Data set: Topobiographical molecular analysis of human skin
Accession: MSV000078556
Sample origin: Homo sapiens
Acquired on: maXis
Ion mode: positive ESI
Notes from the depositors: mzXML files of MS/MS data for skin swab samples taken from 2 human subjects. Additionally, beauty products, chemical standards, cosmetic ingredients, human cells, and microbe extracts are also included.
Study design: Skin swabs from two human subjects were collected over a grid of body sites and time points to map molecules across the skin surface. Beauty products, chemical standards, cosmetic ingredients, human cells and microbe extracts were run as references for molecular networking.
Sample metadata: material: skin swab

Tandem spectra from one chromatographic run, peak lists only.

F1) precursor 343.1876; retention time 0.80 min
[105.0333, 49.5]; [163.0749, 100.0]; [164.0820, 21.8]; [183.1153, 4.8]; [209.0769, 4.8]; [255.1585, 4.8]; [264.0476, 4.6]; [285.1690, 5.2]; [296.1576, 5.0]; [341.2668, 6.1]

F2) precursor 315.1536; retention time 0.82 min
[105.0337, 38.0]; [106.0356, 4.5]; [137.0904, 5.3]; [149.0600, 100.0]; [150.0629, 11.6]; [157.0808, 7.1]; [205.0374, 4.3]; [255.1267, 4.3]; [271.9531, 4.3]; [295.0990, 5.1]

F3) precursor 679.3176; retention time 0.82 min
[106.0356, 5.9]; [206.0892, 5.1]; [253.1363, 4.9]; [292.3106, 7.0]; [337.1050, 65.4]; [338.1055, 7.9]; [339.1169, 9.1]; [365.1360, 100.0]; [366.1384, 23.8]; [368.1508, 4.9]

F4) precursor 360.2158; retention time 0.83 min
[105.0332, 47.0]; [106.0391, 7.0]; [153.0200, 3.1]; [163.0754, 100.0]; [164.0802, 14.6]; [178.0657, 3.5]; [238.0209, 3.1]; [249.0157, 3.1]; [319.1627, 3.5]; [330.1457, 3.1]

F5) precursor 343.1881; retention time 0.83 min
[105.0332, 26.1]; [157.0832, 3.6]; [163.0759, 100.0]; [164.0774, 11.6]

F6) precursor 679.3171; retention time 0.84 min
[166.9407, 6.2]; [279.6962, 6.2]; [292.3007, 6.2]; [331.9691, 6.7]; [337.1056, 82.8]; [338.1101, 16.4]; [365.1357, 100.0]; [366.1427, 28.0]; [367.1376, 10.5]; [608.1108, 5.9]

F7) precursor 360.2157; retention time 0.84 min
[105.0324, 20.3]; [163.0756, 100.0]; [164.0770, 12.9]

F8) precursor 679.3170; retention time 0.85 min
[106.0315, 4.0]; [149.0617, 4.8]; [337.1053, 62.0]; [338.1071, 15.4]; [339.1122, 4.8]; [365.1371, 100.0]; [366.1402, 20.3]; [367.1407, 5.5]; [367.1461, 10.3]; [568.7759, 4.6]

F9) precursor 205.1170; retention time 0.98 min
[118.0640, 19.8]; [128.9487, 7.8]; [130.0651, 9.5]; [143.0718, 13.9]; [144.0811, 10.0]; [146.0601, 25.9]; [159.0934, 7.8]; [181.9510, 12.0]; [188.0710, 100.0]; [189.0728, 8.6]

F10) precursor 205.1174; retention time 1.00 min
[115.0546, 5.1]; [117.0566, 10.7]; [118.0644, 10.5]; [130.0670, 5.5]; [132.0786, 4.5]; [144.0796, 4.9]; [146.0595, 28.6]; [159.0913, 7.5]; [188.0704, 100.0]; [189.0736, 8.4]

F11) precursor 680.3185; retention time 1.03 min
[149.0568, 4.2]; [189.0738, 5.2]; [290.0342, 5.2]; [337.1052, 76.0]; [338.1061, 12.0]; [365.1344, 100.0]; [366.1402, 29.0]; [367.1328, 12.4]; [382.0159, 5.0]; [529.1130, 4.8]

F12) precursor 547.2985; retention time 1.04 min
[146.0605, 9.4]; [170.0589, 15.7]; [188.0702, 72.6]; [189.0728, 18.0]; [205.0974, 100.0]; [206.1012, 25.1]; [233.0815, 13.6]; [337.1048, 45.2]; [338.1086, 26.4]; [365.1339, 9.9]

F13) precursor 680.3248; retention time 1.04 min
[142.0650, 3.8]; [146.0621, 3.9]; [163.0790, 4.3]; [205.0999, 6.1]; [234.0804, 4.1]; [337.1041, 50.2]; [338.1015, 9.4]; [365.1344, 100.0]; [366.1407, 28.2]; [367.1471, 9.3]

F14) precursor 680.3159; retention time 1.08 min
[335.1863, 6.0]; [337.1038, 85.6]; [338.1078, 19.5]; [344.9976, 6.3]; [365.1360, 100.0]; [366.1403, 37.5]; [367.1364, 9.1]; [369.1373, 5.6]; [451.0383, 6.0]; [457.0668, 5.6]

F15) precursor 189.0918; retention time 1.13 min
[91.0531, 16.0]; [115.0543, 30.3]; [116.0593, 9.3]; [117.0574, 25.2]; [118.0647, 25.5]; [142.0617, 15.1]; [143.0719, 27.1]; [144.0802, 27.3]; [146.0598, 100.0]; [147.0623, 21.1]

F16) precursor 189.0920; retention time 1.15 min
[115.0549, 31.2]; [117.0575, 22.0]; [118.0636, 29.7]; [142.0651, 19.2]; [143.0729, 19.7]; [144.0792, 30.7]; [146.0603, 100.0]; [147.0635, 22.3]; [170.0578, 12.8]; [187.0833, 7.9]

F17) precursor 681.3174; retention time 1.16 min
[205.0971, 6.1]; [240.9931, 6.1]; [243.1058, 5.5]; [336.9938, 9.0]; [337.1046, 74.4]; [338.1079, 25.4]; [339.1120, 5.3]; [365.1355, 100.0]; [366.1389, 47.7]; [367.1359, 5.7]

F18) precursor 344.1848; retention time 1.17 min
[105.0326, 42.8]; [109.0623, 3.8]; [148.0028, 4.2]; [163.0753, 100.0]; [164.0783, 18.7]; [183.0987, 12.9]; [214.1060, 5.3]; [249.1882, 4.4]; [270.8198, 5.3]; [342.2002, 4.9]

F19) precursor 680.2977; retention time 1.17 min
[337.1064, 42.3]; [338.1094, 13.8]; [365.1349, 100.0]; [366.1354, 22.4]; [367.1456, 6.5]; [369.1227, 4.0]; [440.0014, 4.1]; [463.1093, 4.0]; [475.1754, 4.1]; [578.1597, 4.1]

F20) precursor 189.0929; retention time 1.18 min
[91.0537, 8.0]; [115.0551, 16.3]; [117.0575, 8.0]; [118.0653, 21.9]; [142.0626, 12.2]; [143.0721, 11.5]; [144.0801, 12.3]; [146.0597, 100.0]; [147.0633, 7.5]; [170.0560, 8.7]

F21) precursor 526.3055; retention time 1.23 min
[183.1044, 5.2]; [204.0789, 4.5]; [298.2035, 4.7]; [337.1071, 11.4]; [363.1376, 5.2]; [365.1353, 100.0]; [366.1390, 33.3]; [367.1463, 5.0]; [437.9309, 4.3]; [492.3247, 4.3]

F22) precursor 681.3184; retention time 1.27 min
[189.0765, 4.9]; [260.0342, 4.9]; [337.1022, 64.5]; [338.1070, 22.1]; [365.1346, 100.0]; [366.1396, 25.3]; [463.1565, 4.7]; [463.5117, 4.9]; [560.5317, 4.7]; [579.7241, 4.9]

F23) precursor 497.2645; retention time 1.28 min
[149.0592, 6.5]; [181.0816, 6.5]; [245.0783, 7.5]; [261.1158, 7.1]; [310.0541, 8.7]; [311.0351, 7.1]; [337.1043, 100.0]; [338.1066, 31.4]; [345.8103, 7.1]; [365.1301, 23.3]

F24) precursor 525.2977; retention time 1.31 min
[119.1542, 7.4]; [228.0574, 6.6]; [256.8858, 5.7]; [263.0082, 6.8]; [337.1068, 11.5]; [348.1064, 6.3]; [365.1357, 100.0]; [366.1400, 21.0]; [381.1693, 6.6]; [523.5847, 7.1]

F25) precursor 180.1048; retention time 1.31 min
[95.0492, 78.2]; [95.9722, 65.6]; [103.0555, 71.9]; [113.9686, 75.0]; [123.0022, 68.8]; [139.9684, 71.9]; [141.9547, 100.0]; [143.1061, 90.7]; [155.1448, 71.9]; [175.0594, 75.0]

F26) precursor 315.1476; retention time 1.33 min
[105.0317, 36.7]; [105.0490, 6.4]; [126.1354, 5.7]; [148.9306, 5.3]; [149.0591, 100.0]; [150.0640, 18.6]; [151.0636, 5.5]; [173.9982, 6.0]; [244.1609, 5.3]; [295.1866, 5.7]

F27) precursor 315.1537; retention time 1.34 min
[105.0325, 37.7]; [106.0365, 10.8]; [114.9513, 5.4]; [127.0705, 5.4]; [149.0594, 100.0]; [150.0625, 12.0]; [150.0878, 6.6]; [193.1000, 6.4]; [199.0604, 6.1]; [243.0500, 7.4]

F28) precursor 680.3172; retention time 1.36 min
[76.8946, 3.6]; [217.0778, 4.5]; [260.0086, 4.2]; [285.0145, 4.8]; [337.1058, 47.3]; [338.1056, 8.6]; [358.1187, 3.6]; [365.1349, 100.0]; [366.1382, 32.5]; [367.1463, 8.6]

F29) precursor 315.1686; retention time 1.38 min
[105.0336, 43.7]; [125.1126, 8.0]; [149.0592, 100.0]; [150.0632, 34.8]; [152.9855, 5.8]; [160.9992, 6.1]; [202.9984, 6.4]; [215.0294, 5.8]; [243.0346, 6.4]; [275.1560, 6.4]

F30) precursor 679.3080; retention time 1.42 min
[167.0691, 5.1]; [235.0093, 4.1]; [337.1051, 62.4]; [338.1081, 15.9]; [339.1082, 5.1]; [349.9711, 4.3]; [365.1355, 100.0]; [366.1395, 22.9]; [367.1440, 7.9]; [561.5161, 4.6]
